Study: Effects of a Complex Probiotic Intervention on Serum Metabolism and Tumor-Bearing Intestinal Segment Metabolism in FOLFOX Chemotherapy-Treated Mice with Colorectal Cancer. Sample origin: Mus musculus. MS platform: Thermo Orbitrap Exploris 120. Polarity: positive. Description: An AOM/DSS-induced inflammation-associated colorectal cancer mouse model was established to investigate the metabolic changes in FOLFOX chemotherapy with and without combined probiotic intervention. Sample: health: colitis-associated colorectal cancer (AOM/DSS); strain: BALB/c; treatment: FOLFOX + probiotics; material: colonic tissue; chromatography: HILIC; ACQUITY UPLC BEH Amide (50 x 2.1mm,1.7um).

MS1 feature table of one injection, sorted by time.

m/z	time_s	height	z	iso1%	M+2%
213.022	213	2.2e6	-	-	-
263.076	213	1.9e6	-	-	-
527.142	213	1.7e6	-	-	-
273.043	213	1.4e6	-	-	-
101.071	213	1.3e6	-	-	-
381.073	213	1.3e6	-	-	-
295.025	213	1.1e6	-	-	-
521.283	213	8.2e5	1	23	-
709.345	213	7.7e5	1	39	-
207.014	213	7.4e5	-	-	-
231.109	213	5.5e5	-	-	-
120.011	213	3.9e5	-	-	-
276.018	213	3.6e5	-	-	-
337.109	213	3.5e5	-	-	-
297.999	213	3.5e5	-	-	-
151.048	213	3.1e5	-	-	-
226.079	213	3.1e5	-	-	-
248.160	213	2.9e5	-	-	-
375.065	213	2.9e5	-	-	-
331.172	213	2.8e5	-	-	-
268.988	213	2.8e5	-	-	-
385.256	213	2.7e5	-	-	-
152.031	213	2.6e5	-	-	-
88.021	213	2.4e5	-	-	-
88.047	213	1.3e6	-	-	-
422.106	213	1.0e6	1	16	-
185.032	213	9.0e5	-	-	-
80.049	213	4.8e5	-	-	-
486.116	213	4.6e5	-	-	-
105.068	213	4.3e5	-	-	-
444.069	213	4.1e5	-	-	-
422.050	213	1.8e5	-	-	-
106.050	214	2.6e6	-	-	-
218.150	214	1.5e6	1	10	-
318.065	214	1.2e6	-	-	-
359.203	214	5.9e5	-	-	-
340.046	214	5.4e5	-	-	-
277.038	214	4.6e5	-	-	-
215.139	214	4.1e5	-	-	-
513.127	214	3.8e5	-	-	-
109.102	214	3.5e5	-	-	-
316.175	214	2.8e5	-	-	-
424.029	214	2.5e5	-	-	-
277.960	214	2.5e5	-	-	-
171.995	214	2.4e5	-	-	-
150.014	215	1.1e6	-	-	-
345.076	215	1.0e6	-	-	-
318.191	215	5.7e5	-	-	-
304.049	215	4.6e5	-	-	-
267.134	215	4.4e5	-	-	-
232.017	215	3.3e5	-	-	-
255.978	215	2.7e5	-	-	-
331.060	215	2.5e5	-	-	-
367.057	215	2.5e5	-	-	-
209.128	215	2.4e5	-	-	-
199.006	215	2.4e5	-	-	-
170.128	215	2.3e5	-	-	-
253.999	215	2.3e5	-	-	-
259.027	215	2.0e5	-	-	-
326.031	215	1.9e5	-	-	-
472.100	215	1.9e5	-	-	-
88.039	215	1.9e5	-	-	-
299.020	215	1.8e5	-	-	-
269.085	215	1.8e5	-	-	-
192.998	215	1.8e5	-	-	-
244.075	215	1.7e6	-	-	-
283.083	215	1.3e6	1	11	-
261.101	215	1.1e6	-	-	-
304.198	215	8.5e5	-	-	-
745.420	215	6.8e5	-	-	-
262.128	215	6.8e5	-	-	-
247.129	215	6.3e5	-	-	-
299.057	215	4.5e5	-	-	-
238.999	215	3.4e5	-	-	-
220.105	215	3.2e5	-	-	-
337.981	215	3.0e5	-	-	-
318.177	215	2.8e5	-	-	-
216.134	215	2.2e5	-	-	-
189.123	215	2.1e5	-	-	-
145.108	215	2.0e5	-	-	-
430.278	215	1.8e5	-	-	-
83.060	216	2.7e6	1	5	-
255.097	216	1.8e6	1	11	-
231.170	216	1.3e6	1	12	-
203.114	216	5.6e5	-	-	-
156.149	216	5.3e5	-	-	-
174.112	216	4.7e5	-	-	-
123.055	216	4.0e5	-	-	-
87.055	216	3.2e5	-	-	-
131.081	216	3.2e5	-	-	-
145.097	216	2.3e5	-	-	-
281.009	216	2.3e5	-	-	-
114.077	216	2.1e5	-	-	-
234.046	217	5.0e5	-	-	-
190.082	217	4.9e5	-	-	-
212.064	217	4.8e5	-	-	-
366.139	217	1.9e5	-	-	-
259.140	218	8.3e5	-	-	-
147.114	218	4.9e5	-	-	-
301.150	218	4.8e5	-	-	-
113.084	218	3.7e5	-	-	-
389.214	218	2.8e5	-	-	-
190.107	218	2.7e5	-	-	-
168.076	218	2.6e5	-	-	-
371.113	218	2.6e5	-	-	-
218.113	218	2.4e5	-	-	-
317.193	218	2.1e5	-	-	-
171.087	218	2.8e6	1	6	9
128.070	218	6.9e5	-	-	-
260.027	218	6.9e5	-	-	-
238.045	218	6.4e5	-	-	-
216.063	218	6.3e5	-	-	-
202.166	218	6.2e5	-	-	-
360.201	218	4.0e5	-	-	-
172.133	218	4.0e5	-	-	-
233.113	218	3.7e5	-	-	-
228.996	218	3.1e5	-	-	-
330.188	218	1.9e5	-	-	-
117.102	218	1.9e5	-	-	-
304.175	219	1.2e6	-	-	-
74.096	219	9.7e5	-	-	-
174.149	219	4.4e5	-	-	-
136.062	219	2.3e5	-	-	-
578.305	220	1.6e6	1	28	-
385.129	220	1.1e6	-	-	-
184.979	220	7.9e5	-	-	-
107.967	220	7.6e5	-	-	-
345.188	220	3.7e5	-	-	-
103.123	220	3.3e5	-	-	-
281.106	220	3.1e5	-	-	-
188.993	220	2.5e5	-	-	-
239.014	220	2.2e5	-	-	-
132.102	220	2.1e6	-	-	-
329.218	220	1.2e6	-	-	-
434.189	220	9.6e5	-	-	-
442.277	220	9.0e5	-	-	-
184.133	220	4.7e5	-	-	-
612.299	220	3.8e5	-	-	-
373.219	220	3.1e5	-	-	-
300.202	220	2.9e5	-	-	-
100.076	221	2.2e6	-	-	-
448.143	221	1.8e6	-	-	-
164.930	221	2.4e5	-	-	-
545.286	221	2.1e5	-	-	-
161.130	222	2.8e6	-	-	-
362.095	222	2.6e6	-	-	-
365.069	222	1.6e6	-	-	-
434.128	222	1.1e6	-	-	-
105.110	222	7.9e5	-	-	-
86.096	222	7.5e5	-	-	-
446.160	222	7.4e5	-	-	-
407.117	222	7.0e5	-	-	-
682.388	222	4.9e5	-	-	-
71.073	222	4.4e5	-	-	-
663.235	222	4.1e5	-	-	-
400.051	222	2.9e5	-	-	-
142.035	222	2.4e5	-	-	-
340.101	222	2.0e5	-	-	-
505.169	222	2.8e6	-	-	-
523.199	222	2.0e6	-	-	-
262.103	222	1.6e6	-	-	-
404.131	222	1.6e6	-	-	-
384.065	222	1.5e6	1	34	-
125.002	222	1.4e6	-	-	-
523.179	222	1.4e6	-	-	-
386.120	222	1.1e6	-	-	-
283.111	222	9.1e5	-	-	-
448.234	222	9.0e5	-	-	-
432.221	222	8.0e5	-	-	-
414.186	222	6.8e5	-	-	-
255.065	222	6.0e5	-	-	-
403.134	222	4.2e5	-	-	-
360.124	222	4.0e5	-	-	-
98.986	222	4.0e5	-	-	-
206.152	222	3.7e5	-	-	-
98.983	222	3.3e5	-	-	-
240.100	222	2.2e5	-	-	-
274.187	223	2.2e6	1	13	-
264.040	223	2.1e6	-	-	-
225.207	223	1.3e6	-	-	-
347.110	223	1.1e6	-	-	-
220.066	223	8.9e5	-	-	-
220.019	223	8.7e5	-	-	-
369.092	223	7.1e5	-	-	-
266.076	223	6.8e5	-	-	-
326.108	223	4.0e5	-	-	-
440.060	223	3.9e5	-	-	-
426.113	223	3.8e5	-	-	-
357.225	223	3.6e5	-	-	-
592.320	223	3.4e5	-	-	-
298.187	223	2.1e5	-	-	-
286.151	224	2.5e6	-	-	-
214.006	224	1.6e6	-	-	-
302.146	224	9.1e5	-	-	-
449.127	224	8.7e5	-	-	-
348.090	224	5.5e5	-	-	-
241.049	224	3.1e5	-	-	-
244.094	224	3.1e5	-	-	-
370.072	224	3.1e5	-	-	-
364.064	224	2.8e5	-	-	-
